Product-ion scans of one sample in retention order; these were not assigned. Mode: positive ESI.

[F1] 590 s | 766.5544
Top, > 50 %: 184.0731
High, 15–50 %: 86.0964	707.4985
Mid, 4–15 %: 97.1012	124.9996	146.9814	561.5226	583.5045	766.5620
Low, ≤ 4 %: 83.0856	168.0781

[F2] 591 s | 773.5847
Top, > 50 %: 184.0731
High, 15–50 %: 86.0965	590.5109
Mid, 4–15 %: 124.9997	185.0766	714.5065	773.5833

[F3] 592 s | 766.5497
Top, > 50 %: 184.0732
High, 15–50 %: 86.0965
Mid, 4–15 %: 97.1012	124.9999	146.9817	168.0787	707.4966
Low, ≤ 4 %: 83.0855

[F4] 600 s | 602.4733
Top, > 50 %: 602.4734
Mid, 4–15 %: 154.8734	205.0833	278.2447	374.3073	376.2806	404.3139	434.3262	474.3574

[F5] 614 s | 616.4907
Top, > 50 %: 616.4901
High, 15–50 %: 150.0650	219.0989	474.3550
Mid, 4–15 %: 121.0260	133.0621	205.0832	374.3007	376.2805	388.3162	390.2921	405.3224	598.4798
Low, ≤ 4 %: 102.9567

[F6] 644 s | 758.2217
Top, > 50 %: 299.0613
High, 15–50 %: 91.0573	167.0551	225.0423	239.0947	359.0275
Mid, 4–15 %: 114.0732	149.0447	221.0845	281.0512	283.0303	285.0092	344.9743	355.0684	415.0349	429.0863	503.1087
Low, ≤ 4 %: 227.0216	341.0186	594.7568

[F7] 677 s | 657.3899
Top, > 50 %: 142.9384
High, 15–50 %: 80.9479	657.3923
Mid, 4–15 %: 519.4728	621.4116

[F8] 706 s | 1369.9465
Top, > 50 %: 439.2025	495.2652	496.2684	663.4532	664.4567
High, 15–50 %: 383.1396	440.2062	551.3279	552.3320	607.3899	608.3920
Mid, 4–15 %: 384.1411
Low, ≤ 4 %: 327.0791

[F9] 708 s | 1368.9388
Top, > 50 %: 495.2657	551.3273	607.3907	663.4531
High, 15–50 %: 383.1404	439.2033
Mid, 4–15 %: 607.2971
Low, ≤ 4 %: 327.0782	718.1926

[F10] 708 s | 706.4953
Top, > 50 %: 439.2032	495.2657	551.3284	607.3907
High, 15–50 %: 383.1407	663.4537
Mid, 4–15 %: 327.0779

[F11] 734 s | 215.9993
Top, > 50 %: 87.9770	173.9885

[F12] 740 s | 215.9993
Top, > 50 %: 87.9770	173.9886

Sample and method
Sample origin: Tunicata
Acquired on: 6545 Q-TOF LC/MS
Preparation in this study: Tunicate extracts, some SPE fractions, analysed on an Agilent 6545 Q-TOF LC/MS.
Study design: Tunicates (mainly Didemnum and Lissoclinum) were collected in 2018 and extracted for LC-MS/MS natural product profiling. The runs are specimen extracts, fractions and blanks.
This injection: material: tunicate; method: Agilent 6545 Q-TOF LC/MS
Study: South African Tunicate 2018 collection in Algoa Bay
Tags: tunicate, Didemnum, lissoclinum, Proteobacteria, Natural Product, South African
